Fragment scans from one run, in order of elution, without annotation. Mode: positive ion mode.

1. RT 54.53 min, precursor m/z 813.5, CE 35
273.1 6
301.5 5
351.1 5
364.5 5
365.1 15
379.4 5
380.4 5
399.4 5
409.4 7
421.4 58
422.1 16
422.8 6
438.3 10
439.3 41
440.4 42
457.3 81
458.3 76
505.3 4
579.6 17
580.5 10
597.5 33
598.3 31
615.3 100
616.4 75
632.8 21
633.6 34
705.3 20
796.2 7

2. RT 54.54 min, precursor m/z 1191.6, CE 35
379.2 43
439.4 100
521.2 46
597.8 70
615.0 62
798.4 37
923.2 30
946.8 24
1087.1 48
1136.2 98
1142.9 43
1167.1 82

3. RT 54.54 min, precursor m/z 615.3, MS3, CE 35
263.2 26
281.2 89
325.1 12
478.6 25
597.2 100

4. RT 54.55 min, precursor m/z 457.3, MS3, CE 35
147.0 15
153.0 19
215.0 17
273.7 7
281.2 9
317.3 12
357.0 16
393.5 41
397.7 8
409.2 10
421.2 8
439.4 100

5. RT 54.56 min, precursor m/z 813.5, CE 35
229.1 3
286.2 3
381.5 9
393.4 3
406.6 3
411.3 10
421.4 18
422.5 10
428.7 11
439.2 48
440.3 41
457.3 100
458.4 21
561.1 3
579.5 5
597.2 37
598.4 8
615.4 53
616.2 53
633.1 15
633.9 5
634.5 7
702.8 3
707.1 4
778.0 5
795.6 8
796.7 5
800.5 3

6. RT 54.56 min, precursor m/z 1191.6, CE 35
379.1 57
480.7 54
590.5 74
836.4 100
926.9 62
1120.8 41
1174.5 20

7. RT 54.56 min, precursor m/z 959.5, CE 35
551.5 17
624.6 19
743.5 22
772.1 100
791.3 47
813.1 15
815.6 30
826.7 23
851.2 38
915.1 14
936.4 80
941.2 33
946.8 57

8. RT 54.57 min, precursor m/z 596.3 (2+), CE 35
199.1 40
309.1 15
313.2 50
351.7 41
403.2 21
435.4 19
439.6 23
451.4 21
456.6 92
497.4 13
507.0 23
521.9 52
539.5 48
542.5 26
555.5 61
578.5 56
579.6 93
580.4 19
616.5 34
662.3 100
669.9 40
709.7 68
741.3 41
813.1 18
916.3 26
1026.9 89
1123.3 38
1155.5 34

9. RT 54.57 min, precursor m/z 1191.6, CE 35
459.5 23
779.2 8
900.2 100
1135.4 48
1175.9 49

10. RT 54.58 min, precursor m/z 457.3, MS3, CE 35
136.5 16
255.4 9
411.3 25
421.5 100
439.7 34

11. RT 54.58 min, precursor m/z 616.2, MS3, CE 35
258.1 16
263.6 7
280.1 20
367.6 25
397.6 9
486.9 10
579.6 52
597.4 100
598.2 48
598.9 44

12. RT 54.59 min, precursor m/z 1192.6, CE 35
457.4 100
688.0 35
970.6 98
1011.5 16
1134.7 83
1174.5 32

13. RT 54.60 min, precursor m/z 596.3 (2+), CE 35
249.2 23
271.3 25
332.4 17
403.4 18
433.0 19
434.6 38
443.6 34
460.0 21
465.8 20
478.2 43
480.4 48
491.5 41
549.3 22
555.6 23
569.8 22
578.4 69
579.3 100
586.2 37
696.2 31
696.9 17
813.2 22
814.3 100
865.8 23
944.7 30
963.0 22
977.1 22
987.3 21
1013.1 18

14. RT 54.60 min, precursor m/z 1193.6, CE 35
541.6 55
595.4 25
761.4 94
990.4 100
1137.7 100

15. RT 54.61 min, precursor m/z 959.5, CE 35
610.9 9
633.5 100
753.1 16
797.1 52
813.5 37
883.3 22
910.1 67

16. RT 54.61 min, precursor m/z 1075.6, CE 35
838.7 71
892.4 82
1005.8 100

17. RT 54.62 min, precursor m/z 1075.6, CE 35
337.6 15
429.7 9
622.3 12
702.6 6
925.5 12
944.3 3
967.1 38
969.2 9
999.6 100
1020.7 5
1035.3 42
1054.1 25
1057.6 11

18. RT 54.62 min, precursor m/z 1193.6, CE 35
349.6 6
406.3 22
457.9 5
592.1 9
615.3 57
712.9 26
874.0 30
978.4 21
988.9 76
1006.2 37
1010.1 62
1098.2 74
1135.4 5
1166.2 22
1174.1 100

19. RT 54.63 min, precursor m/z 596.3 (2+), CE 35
271.1 15
281.1 25
303.0 24
311.3 23
329.4 9
346.1 10
378.5 14
379.9 17
465.4 8
471.5 12
482.9 19
579.4 47
580.5 21
588.6 23
603.2 12
633.6 19
790.1 73
812.9 14
814.6 100
866.4 28
946.5 26
1029.5 48
1143.7 16
1163.8 8

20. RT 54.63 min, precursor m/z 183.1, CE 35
128.9 11
146.9 46
165.0 100

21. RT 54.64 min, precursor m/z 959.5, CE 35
585.2 21
688.8 23
690.4 29
729.5 22
850.9 87
879.2 24
905.6 55
942.8 26
947.0 100
951.1 37

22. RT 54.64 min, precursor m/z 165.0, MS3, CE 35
110.9 4
129.0 18
147.0 100

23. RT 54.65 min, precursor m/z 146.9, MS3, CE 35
63.3 17
68.8 100
82.8 18
84.9 21
110.8 6
128.9 25

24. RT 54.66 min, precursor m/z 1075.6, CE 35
399.8 7
922.6 20
928.7 53
996.6 100

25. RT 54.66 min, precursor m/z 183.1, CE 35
128.9 10
146.8 49
164.9 100

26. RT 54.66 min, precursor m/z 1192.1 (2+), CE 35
597.4 5
615.3 5
1810.0 5
1854.6 10
1883.1 22
1927.5 22
1930.9 7
1931.6 49
1934.1 6
1944.2 9
1946.1 23
1949.1 39
1955.4 7
1959.0 33
1960.3 100
1962.4 22
1966.4 65
1971.1 10
1975.8 12
1978.3 17
1980.2 17
1981.3 5
1982.2 8
1985.4 20
1990.7 8
1991.5 83
1997.8 26
1999.8 8

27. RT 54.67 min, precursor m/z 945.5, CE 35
421.7 8
423.6 8
439.4 90
457.1 8
543.2 14
589.0 31
593.3 28
597.3 28
615.5 100
636.6 41
657.4 9
729.4 20
891.5 17
927.6 22

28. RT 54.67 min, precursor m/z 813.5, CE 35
300.5 9
330.3 21
351.1 10
381.5 14
405.6 12
422.1 12
439.4 50
440.5 100
441.5 15
457.5 66
458.3 24
459.2 51
465.9 18
476.3 14
559.3 13
598.3 8
599.2 56
615.6 57
616.4 96
617.3 55
633.1 7
634.1 56
635.3 39
650.6 12
692.4 15
735.8 19
797.7 11
800.7 24

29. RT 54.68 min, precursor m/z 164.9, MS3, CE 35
128.9 25
146.8 100

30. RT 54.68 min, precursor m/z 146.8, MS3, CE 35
68.9 17
128.9 100

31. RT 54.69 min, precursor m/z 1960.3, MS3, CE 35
1727.4 23
1777.5 17
1786.4 19
1805.6 29
1856.4 13
1857.5 53
1868.5 14
1872.3 46
1890.1 16
1897.5 15
1901.1 16
1908.4 62
1909.5 25
1914.0 39
1921.6 19
1922.3 12
1923.6 45
1928.1 34
1933.6 15
1934.7 25
1936.5 32
1939.1 58
1940.0 20
1949.7 70
1952.2 73
1954.2 100
1957.5 48
1960.0 61

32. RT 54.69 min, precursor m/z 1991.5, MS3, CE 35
1713.9 4
1822.7 19
1866.1 5
1892.9 7
1927.1 6
1928.2 14
1930.9 6
1932.3 5
1941.9 5
1949.1 12
1950.6 40
1953.7 4
1958.0 5
1963.7 15
1965.1 8
1968.6 13
1971.5 19
1973.5 15
1978.3 82
1981.1 100
1981.9 51
1983.1 25
1984.9 9
1985.8 11
1986.5 21
1988.3 10
1989.7 7
1991.3 78

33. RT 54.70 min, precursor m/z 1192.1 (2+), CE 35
1833.2 11
1866.1 8
1895.7 20
1897.7 20
1899.4 52
1903.3 13
1922.5 39
1931.9 7
1933.3 11
1946.7 8
1947.4 12
1949.7 12
1957.2 26
1962.0 7
1967.4 100
1970.8 11
1975.1 14
1977.5 15
1980.5 37
1981.2 21
1985.3 7
1987.9 9
1988.7 21
1989.8 89
1992.5 18
1993.9 41
1995.8 67
1997.0 12

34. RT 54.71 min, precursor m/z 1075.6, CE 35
595.5 6
739.3 8
848.3 60
905.7 15
973.6 22
979.6 12
989.2 50
994.7 32
1031.9 100
1041.4 14
1053.1 54

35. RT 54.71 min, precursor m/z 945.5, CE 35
365.3 46
381.6 11
439.5 100
452.8 14
457.6 16
571.1 43
579.5 29
597.2 40
615.4 74
701.6 11
723.2 41
729.2 9
870.3 41

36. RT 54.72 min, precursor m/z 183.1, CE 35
129.0 10
146.9 49
164.9 100

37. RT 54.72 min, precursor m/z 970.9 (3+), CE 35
859.6 7
916.5 6
931.5 18
941.1 11
1029.4 6
1084.9 6
1152.1 5
1235.2 10
1340.1 19
1868.9 20
1908.7 8
1915.6 12
1917.7 11
1928.9 40
1952.4 6
1963.8 19
1969.0 100
1979.3 10
1980.2 10
1983.5 38
1986.1 16
1987.3 11
1991.0 29
1992.0 8
1993.6 54
1994.4 35
1996.0 25
1996.7 19

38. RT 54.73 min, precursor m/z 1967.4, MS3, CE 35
1764.8 8
1817.8 14
1839.4 24
1845.0 10
1882.1 6
1894.3 20
1895.7 22
1901.4 12
1905.7 19
1910.5 11
1913.2 12
1917.7 19
1923.7 15
1924.5 10
1929.5 7
1938.9 8
1941.0 11
1945.1 61
1946.8 6
1950.2 14
1951.2 8
1952.0 31
1954.3 100
1956.2 66
1958.7 37
1960.9 40
1964.4 17
1965.8 13

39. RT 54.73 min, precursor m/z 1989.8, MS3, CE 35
1733.1 9
1822.5 10
1842.1 23
1860.4 18
1869.3 17
1877.5 8
1889.3 7
1899.2 25
1912.6 32
1917.1 14
1918.5 18
1919.4 26
1925.4 8
1943.0 9
1946.1 12
1948.6 11
1949.3 68
1952.0 9
1953.3 13
1958.9 27
1960.3 12
1961.3 10
1964.8 22
1971.3 7
1973.7 100
1983.1 23
1984.2 11
1989.7 13

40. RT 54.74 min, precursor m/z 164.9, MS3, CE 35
86.9 3
129.0 43
146.9 100

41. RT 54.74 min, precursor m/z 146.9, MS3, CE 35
68.5 76
69.1 20
125.7 35
129.0 100

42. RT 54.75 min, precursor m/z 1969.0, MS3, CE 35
1831.1 25
1832.1 10
1840.4 8
1868.8 48
1887.2 4
1894.7 10
1905.7 10
1907.5 21
1913.8 4
1916.8 3
1917.8 3
1920.7 5
1926.1 9
1931.0 54
1936.6 51
1941.8 12
1942.8 43
1944.1 4
1944.9 32
1949.7 7
1951.1 29
1954.5 21
1956.5 51
1958.7 100
1961.3 6
1964.2 8
1964.9 22
1967.3 13

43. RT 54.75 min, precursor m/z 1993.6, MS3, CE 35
1740.2 12
1798.3 2
1841.3 2
1863.5 3
1885.9 2
1909.5 2
1911.4 4
1917.9 11
1926.5 20
1930.5 9
1931.8 18
1932.9 10
1937.5 4
1938.3 8
1941.2 3
1945.8 2
1963.4 27
1964.0 7
1966.9 18
1976.1 9
1977.9 13
1979.5 6
1981.5 8
1982.6 8
1985.8 2
1986.7 2
1989.6 100
1993.3 12

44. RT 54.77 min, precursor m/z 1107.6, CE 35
352.7 14
535.4 43
587.3 14
615.7 21
794.7 29
819.5 24
958.4 8
964.3 13
989.0 35
1008.2 54
1009.5 17
1064.0 56
1076.3 100
1081.4 17
1090.7 66

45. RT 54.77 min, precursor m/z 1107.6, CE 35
360.0 26
426.5 41
439.3 69
633.2 82
775.1 14
1003.7 100
1045.6 45
1047.4 12
1056.2 97
1076.0 57
1083.5 48
1090.5 35

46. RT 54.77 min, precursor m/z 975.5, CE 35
296.7 11
381.5 12
399.3 14
409.3 22
417.8 60
439.3 12
500.8 43
593.3 16
613.3 18
615.5 93
633.3 100
709.0 61
727.2 70
734.2 36
900.6 58

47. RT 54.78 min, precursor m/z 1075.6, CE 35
624.6 6
694.5 21
813.6 22
815.6 70
839.5 27
875.7 52
949.3 68
975.1 24
1024.8 100
1031.3 27
1033.2 7

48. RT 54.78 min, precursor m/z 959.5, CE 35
427.6 27
453.1 35
787.6 11
793.0 38
829.2 53
835.4 29
883.7 41
921.3 100
934.0 45

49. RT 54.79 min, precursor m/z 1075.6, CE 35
626.4 7
893.9 22
1046.3 100
1057.5 33

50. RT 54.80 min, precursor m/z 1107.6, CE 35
614.6 84
702.3 20
709.1 20
782.6 52
1019.8 65
1066.2 39
1089.7 100

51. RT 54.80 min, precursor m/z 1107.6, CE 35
779.1 100
840.4 50
1073.0 77

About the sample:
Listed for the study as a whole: food metagenome, blank sample
Instrument: LTQ-FT (Thermo Fisher Scientific)
Run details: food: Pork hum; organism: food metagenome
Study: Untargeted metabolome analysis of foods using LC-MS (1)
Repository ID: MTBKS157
